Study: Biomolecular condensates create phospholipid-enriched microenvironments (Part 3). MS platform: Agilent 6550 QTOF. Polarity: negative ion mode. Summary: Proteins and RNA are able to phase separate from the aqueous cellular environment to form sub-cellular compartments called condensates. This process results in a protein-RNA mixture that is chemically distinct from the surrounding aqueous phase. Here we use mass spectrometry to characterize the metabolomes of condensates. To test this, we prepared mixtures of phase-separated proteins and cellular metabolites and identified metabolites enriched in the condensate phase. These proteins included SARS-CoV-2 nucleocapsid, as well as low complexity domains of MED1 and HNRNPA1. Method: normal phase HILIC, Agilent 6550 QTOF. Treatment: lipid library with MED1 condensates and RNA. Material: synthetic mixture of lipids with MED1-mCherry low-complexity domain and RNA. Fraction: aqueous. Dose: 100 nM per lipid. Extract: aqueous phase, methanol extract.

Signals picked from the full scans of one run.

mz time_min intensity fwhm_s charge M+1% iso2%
286.953 23.01 5.2e4 245 - - -
380.906 23.03 5.0e5 174 - - -
562.857 23.03 5.1e4 163 - - -
232.925 23.04 3.1e5 268 - - -
482.886 23.04 4.8e4 130 - - -
382.904 23.06 9.5e4 168 - - -
395.921 23.06 6.2e4 123 - - -
302.929 23.08 8.1e4 167 1 28 -
408.937 23.08 4.8e4 147 - - -
290.948 23.08 4.5e4 262 - - -
198.955 23.16 3.9e4 386 - - -
487.050 23.29 8.7e4 244 - - -
212.971 23.43 4.1e4 404 - - -
505.061 23.51 6.1e4 232 - - -
290.100 23.62 3.0e5 186 - - -
305.101 23.74 1.9e7 339 1 14 2
273.073 23.74 1.7e5 347 - - -
611.205 23.92 1.0e5 115 - - -
291.085 24.63 1.5e7 99 1 11 -
247.094 24.63 4.1e4 101 - - -
293.089 24.73 3.1e5 96 - - -
138.988 24.78 6.7e4 593 - - -
153.003 25.09 7.5e4 253 - - -
405.024 25.24 4.8e4 83 - - -
61.988 25.39 5.0e4 84 - - -
327.081 25.59 4.1e4 150 1 16 -
313.065 25.61 6.3e4 74 - - -
141.017 25.62 5.2e5 54 1 5 -
164.984 25.64 4.0e4 62 - - -
160.936 25.67 6.8e4 47 - - -
310.024 25.72 4.0e4 18 - - -
117.019 25.74 1.7e5 87 1 6 -
311.021 25.74 4.0e4 17 1 18 -
267.014 25.76 4.3e4 17 - - -
266.017 25.76 3.9e4 14 - - -
261.042 25.79 8.5e4 18 - - -
219.028 25.81 2.4e5 19 - - -
217.035 25.81 1.4e5 18 - - -
218.032 25.82 2.7e5 19 - - -
262.038 25.82 1.3e5 20 - - -
263.035 25.82 9.6e4 18 1 9 -
251.093 25.92 4.8e4 22 1 16 -
156.991 25.97 1.6e6 6 1 4 7
253.144 25.97 1.6e5 5 1 15 -
352.944 25.97 8.1e4 4 - - -
418.031 25.97 5.8e4 10 1 18 -
254.968 25.97 5.3e4 4 - - -
265.108 25.97 5.3e4 9 1 18 -
450.921 25.97 5.1e4 4 - - -
229.012 25.97 4.5e4 5 - - -
655.421 25.97 4.0e4 5 1 41 -
329.039 25.99 2.6e5 11 1 13 9
343.055 25.99 1.6e5 8 - - -
236.142 25.99 1.5e5 21 1 26 4
366.995 25.99 1.0e5 5 1 14 20
381.011 25.99 6.7e4 5 1 11 15
404.951 25.99 4.9e4 5 - - -
252.134 25.99 4.0e4 13 - - -
237.059 26.02 5.4e4 147 - - -
